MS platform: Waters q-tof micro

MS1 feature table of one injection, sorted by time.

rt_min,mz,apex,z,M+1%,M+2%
3.85,863.534,1.4e3,-,-,-
3.85,816.574,3.4e3,1,51,-
3.86,339.290,7.1e3,1,31,-
3.86,536.502,2.9e3,-,-,-
3.86,798.528,1.7e3,-,-,-
3.86,920.560,1.5e3,1,71,-
3.86,736.585,1.0e4,1,48,-
3.86,688.527,3.3e3,-,-,-
3.86,727.511,2.3e3,-,-,-
3.86,747.517,2.1e3,-,-,-
3.86,904.590,8.4e3,-,-,-
3.86,754.522,2.6e3,-,-,-
3.86,840.610,1.6e3,-,-,-
3.87,775.546,2.2e3,-,-,-
3.87,730.465,1.9e3,1,54,27
3.87,879.571,1.8e3,-,-,-
3.87,889.568,2.1e3,-,-,-
3.87,910.551,1.7e3,-,-,-
3.87,711.541,5.9e3,1,59,-
3.87,739.515,2.9e3,-,-,-
3.87,870.533,2.9e3,-,-,-
3.87,791.565,2.2e3,-,-,-
3.87,760.572,2.0e3,-,-,-
3.87,1192.803,2.0e3,1,96,-
3.87,797.538,1.8e3,-,-,-
3.88,854.567,9.2e3,-,-,-
3.88,478.463,2.9e3,-,-,-
3.88,818.585,2.1e3,-,-,-
3.88,815.607,1.5e3,-,-,-
3.88,905.594,4.7e3,-,-,-
3.88,844.588,3.4e3,-,-,-
3.88,909.547,3.3e3,-,-,-
3.88,911.554,1.7e3,-,-,-
3.88,891.582,1.5e3,-,-,-
3.88,880.586,3.2e3,1,49,-
3.88,835.593,3.1e3,-,-,-
3.88,845.581,2.6e3,-,-,-
3.88,563.504,1.9e3,-,-,-
3.89,766.525,3.0e3,-,-,-
3.89,776.520,2.7e3,-,-,-
3.89,916.585,1.9e3,-,-,-
3.89,895.535,1.8e3,-,-,-
3.89,814.604,1.5e3,-,-,-
3.89,613.520,1.1e4,1,55,12
3.89,873.549,7.5e3,-,-,-
3.89,870.544,3.3e3,-,-,-
3.89,899.564,3.1e3,1,49,-
3.89,896.552,2.0e3,-,-,-
3.89,922.549,1.7e3,-,-,-
3.90,639.535,6.8e3,1,46,-
3.90,816.583,6.0e3,-,-,-
3.90,688.496,5.5e3,-,-,-
3.90,890.574,3.3e3,-,-,-
3.90,840.622,2.3e3,1,48,-
3.90,776.530,4.6e3,1,45,-
3.90,792.546,2.6e3,-,-,-
3.90,786.594,1.7e3,-,-,-
3.90,900.563,1.5e3,-,-,-
3.90,874.551,3.3e3,-,-,-
3.90,889.580,1.5e3,-,-,-
3.91,689.499,2.0e3,-,-,-
3.91,774.561,1.8e3,-,-,-
3.91,823.530,1.6e3,-,-,-
3.91,637.558,2.4e3,-,-,-
3.91,817.605,1.7e3,-,-,-
3.91,563.511,1.5e3,-,-,-
3.91,796.508,1.4e3,-,-,-
3.91,721.545,5.6e3,-,-,-
3.91,589.519,4.6e3,-,-,-
3.91,808.506,2.5e3,-,-,-
3.91,897.560,2.1e3,-,-,-
3.92,756.482,3.8e3,1,57,-
3.92,792.558,2.4e3,-,-,-
3.92,897.580,2.3e3,1,68,-
3.92,871.564,7.6e3,-,-,-
3.92,872.547,7.1e3,-,-,-
3.92,702.480,3.3e3,-,-,-
3.92,845.542,2.8e3,-,-,-
3.92,703.492,1.9e3,-,-,-
3.92,686.509,1.2e4,1,42,33
3.92,637.550,2.4e3,1,50,-
3.92,844.544,1.5e3,-,-,-
3.93,611.540,1.0e4,1,43,-
3.93,585.523,3.0e3,-,-,-
3.93,808.491,1.8e3,-,-,-
3.93,874.536,1.5e3,-,-,-
3.93,840.552,2.7e3,-,-,-
3.93,365.302,1.9e3,-,-,-
3.93,849.547,1.7e3,1,61,-
3.93,597.481,1.4e3,-,-,-
3.93,842.571,3.2e3,1,53,-
3.93,873.576,2.4e3,-,-,-
3.93,666.637,1.5e3,1,42,-
3.93,662.511,1.4e3,-,-,-
3.94,816.586,4.0e3,-,-,-
3.94,782.493,2.3e3,1,52,-
3.94,667.529,1.6e3,-,-,-
3.94,816.559,8.6e3,-,-,-
3.94,748.566,1.5e3,-,-,-
3.94,823.512,1.5e3,-,-,-
3.94,708.545,1.5e3,-,-,-
3.95,760.506,2.8e3,1,44,-
3.95,716.523,2.0e3,-,-,-
3.95,715.573,1.9e3,-,-,-
3.95,680.546,1.7e3,-,-,-
3.95,916.596,1.6e3,1,45,-
3.95,1199.775,1.1e4,-,-,-
3.95,834.523,2.7e3,-,-,-
3.95,365.306,2.1e3,-,-,-
3.95,814.614,1.7e3,-,-,-
3.95,597.490,1.7e3,1,60,-
3.96,704.575,6.1e3,1,25,-
3.96,1198.820,1.6e3,-,-,-
3.96,748.532,1.6e3,1,68,56
3.96,802.593,1.5e3,-,-,-
3.96,734.567,6.9e3,1,51,-
3.96,776.558,6.5e3,1,50,-
3.96,818.573,2.4e3,-,-,-
3.96,836.538,2.3e3,1,56,-
3.96,743.558,1.4e3,-,-,-
3.96,504.477,3.9e3,1,37,-
3.96,762.535,3.7e3,1,25,-
3.96,864.623,2.7e3,-,-,-
3.96,590.522,2.3e3,-,-,-
3.96,797.567,1.5e3,-,-,-
3.96,862.553,1.4e3,-,-,-
3.97,897.540,3.6e3,-,-,-
3.97,704.514,2.2e3,-,-,-
3.97,835.527,1.9e3,-,-,-
3.97,798.536,1.4e3,-,-,-
3.97,763.531,1.4e3,-,-,-
3.97,735.511,1.4e3,-,-,-
3.97,563.504,6.4e3,1,46,10
3.97,786.510,4.5e3,-,-,-
3.97,712.522,4.3e3,1,39,-
3.97,788.551,4.0e3,1,43,-
3.97,794.498,3.0e3,-,-,-
3.97,623.502,2.6e3,-,-,-
3.97,870.540,2.6e3,-,-,-
3.97,774.548,2.4e3,-,-,-
3.97,728.558,1.5e3,-,-,-
3.98,636.497,3.3e3,-,-,-
3.98,637.495,2.3e3,-,-,-
3.99,793.593,5.9e3,-,-,-
3.99,692.543,5.3e3,-,-,-
3.99,776.525,3.2e3,-,-,-
3.99,623.389,2.5e3,1,31,-
3.99,722.569,1.5e3,-,-,-
4.00,772.529,1.0e4,1,44,-
4.00,814.539,5.8e3,-,-,-
4.00,534.488,4.2e3,1,40,-
4.00,688.489,2.8e3,1,60,-
4.00,757.486,1.4e3,-,-,-
4.00,760.584,8.9e3,1,43,-
4.00,715.546,5.1e3,-,-,-
4.00,820.516,4.2e3,-,-,-
4.00,769.492,1.4e3,-,-,-
4.00,756.479,1.3e3,-,-,-
4.00,928.592,8.5e3,1,58,-
4.00,847.533,3.5e3,1,49,-
4.00,574.482,2.5e3,-,-,-
4.00,742.525,2.4e3,-,-,-
4.00,815.531,2.0e3,-,-,-
4.00,774.565,1.9e3,-,-,-
4.00,698.508,1.6e3,-,-,-
4.01,741.531,1.1e4,-,-,-
4.01,935.561,6.6e3,1,49,15
4.01,777.611,6.3e3,-,-,-
4.01,909.546,5.6e3,1,62,-
4.01,815.551,3.5e3,-,-,-
4.01,890.640,2.5e3,-,-,-
4.01,866.630,1.4e3,-,-,-
4.01,734.508,1.4e3,-,-,-
4.01,184.074,9.1e3,1,9,-
4.01,864.623,5.3e3,-,-,-
4.01,768.489,2.6e3,-,-,-
4.01,696.497,1.0e4,1,46,13
4.01,615.534,1.6e3,-,-,-
4.02,807.027,6.6e3,-,-,-
4.02,786.595,2.1e3,-,-,-
4.02,802.542,1.8e3,-,-,-
4.02,865.630,3.2e3,-,-,-
4.02,666.640,2.9e3,1,49,-
4.02,791.549,9.6e3,-,-,-
4.02,908.616,2.6e3,1,54,-
4.02,870.612,2.4e3,-,-,-
4.02,494.566,1.6e3,-,-,-
4.03,896.541,6.6e3,1,74,-
4.03,688.486,1.4e3,-,-,-
4.03,834.507,1.4e3,-,-,-
4.04,769.538,1.5e3,-,-,-
4.05,803.622,2.3e3,-,-,-
4.05,734.542,2.2e3,-,-,-
4.05,913.578,9.4e3,1,51,19
4.05,768.496,5.3e3,1,46,-
4.05,832.875,2.4e3,-,-,-
4.05,862.534,2.2e3,-,-,-
4.05,907.597,1.6e3,-,-,-
4.05,750.556,1.4e3,-,-,-
4.05,747.560,4.5e3,-,-,-
